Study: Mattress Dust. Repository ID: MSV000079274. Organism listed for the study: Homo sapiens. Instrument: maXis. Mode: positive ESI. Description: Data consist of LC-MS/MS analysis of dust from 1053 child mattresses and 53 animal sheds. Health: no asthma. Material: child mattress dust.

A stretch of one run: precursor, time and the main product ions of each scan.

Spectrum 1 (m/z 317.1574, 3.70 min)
{199.130, 5}, {245.136, 39}, {259.150, 16}, {315.144, 5}, {317.157, 100}

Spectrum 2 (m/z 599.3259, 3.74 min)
{596.315, 3}, {597.332, 4}, {599.327, 100}

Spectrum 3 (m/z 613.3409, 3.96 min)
{303.050, 7}, {613.341, 100}

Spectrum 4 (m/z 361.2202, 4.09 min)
{145.016, 1}, {174.067, 1}, {177.114, 1}, {189.044, 1}, {196.083, 1}, {227.056, 1}, {233.069, 2}, {251.077, 1}, {259.082, 1}, {277.096, 1}, {303.180, 1}, {319.108, 1}, {321.112, 1}, {337.167, 1}, {359.196, 5}, {359.681, 1}, {361.220, 100}

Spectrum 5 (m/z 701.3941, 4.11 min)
{701.393, 100}

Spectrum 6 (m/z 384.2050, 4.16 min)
{251.077, 7}, {381.697, 10}, {382.190, 7}, {384.203, 100}

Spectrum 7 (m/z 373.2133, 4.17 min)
{133.086, 14}, {144.075, 6}, {166.086, 5}, {177.112, 7}, {301.162, 14}, {303.178, 100}, {304.184, 10}, {317.158, 8}

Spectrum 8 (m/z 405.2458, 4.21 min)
{133.084, 3}, {144.082, 2}, {166.088, 1}, {177.109, 1}, {196.082, 2}, {207.054, 2}, {249.116, 1}, {403.216, 2}, {403.710, 3}, {405.246, 100}

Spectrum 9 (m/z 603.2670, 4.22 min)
{209.048, 3}, {227.058, 40}, {228.062, 3}, {245.070, 64}, {246.073, 7}, {263.081, 30}, {264.084, 4}, {281.089, 2}, {397.157, 2}, {415.164, 100}, {416.168, 31}, {417.165, 5}, {433.176, 3}

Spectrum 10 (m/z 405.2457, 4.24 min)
{189.040, 1}, {221.137, 1}, {233.068, 2}, {240.107, 2}, {277.098, 1}, {381.195, 1}, {403.214, 3}, {403.718, 1}, {405.246, 100}

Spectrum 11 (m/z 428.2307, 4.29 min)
{133.087, 4}, {145.015, 3}, {189.040, 3}, {403.217, 2}, {425.728, 4}, {426.231, 3}, {428.230, 100}

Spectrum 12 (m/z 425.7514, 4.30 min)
{133.086, 93}, {144.077, 77}, {166.086, 51}, {177.111, 97}, {189.040, 54}, {207.059, 56}, {233.067, 75}, {251.086, 77}, {262.123, 100}, {277.099, 88}, {365.152, 62}, {388.211, 58}, {403.212, 81}, {406.213, 43}

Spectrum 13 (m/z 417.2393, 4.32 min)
{144.074, 28}, {177.111, 38}, {347.201, 86}, {361.218, 100}

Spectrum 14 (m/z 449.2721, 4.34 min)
{133.087, 3}, {144.076, 3}, {177.110, 5}, {262.137, 3}, {447.238, 6}, {449.272, 100}

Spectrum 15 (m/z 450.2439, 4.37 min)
{133.084, 6}, {177.112, 8}, {221.135, 4}, {425.721, 7}, {447.239, 10}, {447.729, 7}, {450.244, 100}

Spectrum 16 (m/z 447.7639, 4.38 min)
{133.083, 100}, {144.077, 72}, {174.072, 74}, {177.108, 52}, {218.094, 52}, {277.092, 85}

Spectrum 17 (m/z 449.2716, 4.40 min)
{133.087, 5}, {409.169, 4}, {447.253, 7}, {447.742, 4}, {449.272, 100}

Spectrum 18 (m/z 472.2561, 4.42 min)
{133.086, 11}, {177.111, 5}, {277.094, 4}, {469.252, 11}, {469.745, 9}, {472.255, 100}

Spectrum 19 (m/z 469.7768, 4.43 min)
{133.085, 100}, {144.075, 39}, {177.110, 82}, {218.097, 40}

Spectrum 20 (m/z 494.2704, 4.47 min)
{144.076, 5}, {166.089, 3}, {177.114, 3}, {188.103, 3}, {221.140, 3}, {491.261, 5}, {491.763, 3}, {494.269, 100}

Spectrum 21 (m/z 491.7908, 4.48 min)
{133.085, 100}, {144.077, 59}, {166.089, 59}, {177.115, 92}, {277.094, 34}

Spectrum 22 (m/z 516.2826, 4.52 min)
{133.085, 6}, {144.077, 4}, {166.091, 3}, {513.241, 3}, {513.280, 4}, {513.778, 8}, {516.283, 100}

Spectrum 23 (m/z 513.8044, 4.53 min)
{133.087, 61}, {144.077, 76}, {177.114, 100}

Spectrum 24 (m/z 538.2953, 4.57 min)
{133.087, 6}, {144.075, 5}, {166.091, 6}, {221.137, 6}, {535.791, 7}, {536.295, 6}, {538.295, 100}

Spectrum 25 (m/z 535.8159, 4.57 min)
{133.085, 100}, {144.075, 60}, {177.112, 49}, {188.110, 42}

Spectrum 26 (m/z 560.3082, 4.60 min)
{133.086, 6}, {144.075, 5}, {166.089, 4}, {177.112, 10}, {188.104, 3}, {221.135, 3}, {557.300, 6}, {557.804, 4}, {558.296, 3}, {560.308, 100}

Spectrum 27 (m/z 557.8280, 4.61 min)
{133.085, 72}, {144.075, 100}, {166.090, 58}, {177.110, 96}, {188.106, 36}, {331.169, 34}

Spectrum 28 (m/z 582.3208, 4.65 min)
{133.086, 6}, {166.091, 4}, {177.113, 6}, {579.318, 5}, {579.814, 4}, {580.316, 4}, {582.323, 100}

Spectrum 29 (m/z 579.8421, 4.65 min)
{133.086, 73}, {166.088, 42}, {177.110, 100}

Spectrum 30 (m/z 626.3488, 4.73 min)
{133.083, 8}, {144.076, 5}, {177.111, 5}, {623.337, 4}, {623.833, 9}, {624.342, 6}, {626.347, 100}

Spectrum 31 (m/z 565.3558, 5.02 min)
{102.064, 3}, {133.087, 7}, {144.075, 6}, {166.088, 5}, {177.110, 11}, {188.099, 5}, {565.355, 100}

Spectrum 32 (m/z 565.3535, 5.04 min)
{124.081, 3}, {133.085, 13}, {139.036, 3}, {144.075, 5}, {166.089, 5}, {177.112, 6}, {188.105, 3}, {210.112, 3}, {221.136, 4}, {565.355, 100}

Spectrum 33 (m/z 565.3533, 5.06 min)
{102.068, 5}, {133.085, 10}, {144.077, 7}, {166.089, 4}, {177.110, 6}, {178.116, 3}, {188.102, 5}, {563.339, 5}, {565.356, 100}

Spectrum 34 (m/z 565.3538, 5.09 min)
{133.088, 4}, {144.080, 5}, {563.302, 9}, {565.352, 100}

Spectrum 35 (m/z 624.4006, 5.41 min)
{622.391, 13}, {624.398, 100}

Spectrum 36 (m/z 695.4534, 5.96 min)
{695.457, 100}

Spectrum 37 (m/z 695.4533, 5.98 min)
{693.404, 3}, {695.455, 100}

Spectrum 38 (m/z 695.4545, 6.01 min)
{695.355, 3}, {695.453, 100}

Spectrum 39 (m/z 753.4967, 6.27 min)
{751.369, 4}, {753.494, 100}

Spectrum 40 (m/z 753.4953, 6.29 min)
{753.494, 100}

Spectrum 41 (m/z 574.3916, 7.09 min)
{311.125, 2}, {349.190, 3}, {574.392, 100}

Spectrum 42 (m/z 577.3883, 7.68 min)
{577.389, 100}, {577.870, 17}

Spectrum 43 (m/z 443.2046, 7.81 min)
{142.938, 12}, {254.250, 5}, {270.240, 8}, {363.248, 7}, {443.205, 100}

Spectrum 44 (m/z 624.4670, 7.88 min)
{254.247, 100}, {255.248, 18}, {414.266, 5}, {624.463, 5}

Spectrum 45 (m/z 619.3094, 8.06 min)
{233.192, 6}, {277.215, 4}, {499.357, 7}, {617.368, 5}, {619.310, 100}

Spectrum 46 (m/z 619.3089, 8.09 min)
{233.190, 3}, {499.357, 10}, {619.310, 100}

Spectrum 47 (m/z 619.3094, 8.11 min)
{499.365, 12}, {617.365, 6}, {619.308, 100}

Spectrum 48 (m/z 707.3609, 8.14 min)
{123.091, 4}, {587.418, 7}, {608.429, 4}, {707.361, 100}

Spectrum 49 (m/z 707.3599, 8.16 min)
{606.437, 7}, {607.423, 4}, {707.363, 100}

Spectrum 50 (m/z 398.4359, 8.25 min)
{214.254, 9}, {230.248, 6}, {283.262, 41}, {284.263, 11}, {296.296, 7}, {396.422, 5}, {398.434, 100}

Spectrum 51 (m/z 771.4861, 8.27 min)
{768.527, 2}, {771.487, 100}
